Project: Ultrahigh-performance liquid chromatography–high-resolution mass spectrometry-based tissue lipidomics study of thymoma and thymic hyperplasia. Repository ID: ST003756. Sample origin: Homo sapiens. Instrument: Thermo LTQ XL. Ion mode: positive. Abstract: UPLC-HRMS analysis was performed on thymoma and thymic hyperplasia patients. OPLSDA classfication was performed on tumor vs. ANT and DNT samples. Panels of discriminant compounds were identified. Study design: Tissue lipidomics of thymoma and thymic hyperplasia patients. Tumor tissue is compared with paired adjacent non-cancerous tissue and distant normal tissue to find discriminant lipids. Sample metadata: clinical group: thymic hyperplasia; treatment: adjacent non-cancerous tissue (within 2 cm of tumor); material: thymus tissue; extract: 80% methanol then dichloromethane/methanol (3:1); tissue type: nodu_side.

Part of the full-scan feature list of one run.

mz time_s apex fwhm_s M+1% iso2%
877.884 1024 2.6e4 10 - -
946.841 1024 1.5e4 11 74 -
603.498 1024 1.3e4 5 - -
944.862 1024 1.2e4 17 - -
618.525 1024 1.2e4 21 - -
907.770 1025 9.7e4 16 62 20
902.737 1025 2.9e4 9 57 -
907.841 1025 2.7e4 9 - -
876.671 1025 2.1e4 10 61 -
902.926 1025 1.8e4 11 - -
1047.869 1025 1.7e4 16 80 -
877.039 1025 1.3e4 4 - -
383.335 1025 1.3e4 29 - -
384.368 1025 1.2e4 39 - -
339.334 1025 1.1e4 9 - -
898.733 1025 5.5e4 15 37 -
858.791 1025 3.3e4 7 71 -
199.953 1025 3.0e4 5 - -
902.725 1025 2.3e4 10 - -
902.685 1025 1.8e4 9 - -
876.871 1026 4.1e4 4 55 -
198.085 1026 3.9e4 12 - -
871.716 1026 1.7e4 9 - -
903.892 1026 1.6e4 5 - -
923.744 1027 7.4e4 15 56 -
199.957 1027 2.5e4 6 - -
832.776 1027 2.2e4 9 66 -
876.931 1027 1.9e4 6 - -
799.818 1027 1.4e4 7 - -
904.796 1028 1.3e4 5 - -
954.848 1029 3.2e4 13 78 -
866.807 1029 2.1e4 11 - -
876.690 1029 1.2e4 5 - -
861.810 1030 1.5e4 5 - -
808.775 1030 1.4e4 8 - -
916.831 1031 5.5e4 9 63 -
838.786 1032 5.4e4 13 64 17
199.955 1032 1.7e4 14 - -
933.854 1032 1.1e4 6 - -
198.089 1033 2.3e4 5 - -
103.429 1037 3.4e4 6 - -
957.866 1037 2.3e4 13 - -
429.393 1037 1.3e4 16 - -
925.761 1038 4.6e4 11 60 14
103.541 1038 1.4e4 6 - -
935.802 1038 1.2e4 9 93 -
103.653 1038 1.2e4 5 - -
909.787 1039 7.1e4 11 65 18
100.762 1039 4.4e4 6 - -
834.791 1039 1.5e4 16 47 -
956.863 1040 3.2e4 14 - -
883.772 1040 3.0e4 8 57 25
860.806 1040 2.3e4 7 - -
198.083 1040 2.2e4 15 - -
899.747 1040 1.5e4 13 65 -
338.327 1042 1.3e4 7 - -
384.337 1043 3.1e4 21 39 -
198.084 1043 1.9e4 3 - -
904.881 1043 1.2e4 7 66 97
862.822 1044 2.0e4 10 53 -
338.333 1044 1.6e4 5 - -
429.374 1045 3.4e4 28 - -
892.832 1046 3.7e4 13 65 19
918.847 1047 3.1e4 14 - -
836.806 1047 1.7e4 8 54 -
866.817 1047 1.7e4 16 64 -
385.360 1050 1.1e4 37 - -
103.131 1051 5.5e4 35 - -
384.325 1052 1.2e4 8 - -
338.335 1052 1.1e4 8 - -
958.878 1053 3.5e4 13 65 -
907.851 1054 9.2e4 11 24 -
198.075 1054 1.6e4 5 - -
881.835 1055 3.1e4 11 28 -
384.336 1059 3.1e4 15 26 -
894.847 1061 1.6e4 11 70 -
920.863 1062 2.4e4 13 65 18
946.879 1066 1.7e4 12 - -
198.083 1066 1.4e4 11 - -
960.895 1069 4.2e4 11 60 16
934.879 1069 4.3e4 14 - -
908.863 1069 3.6e4 8 - -
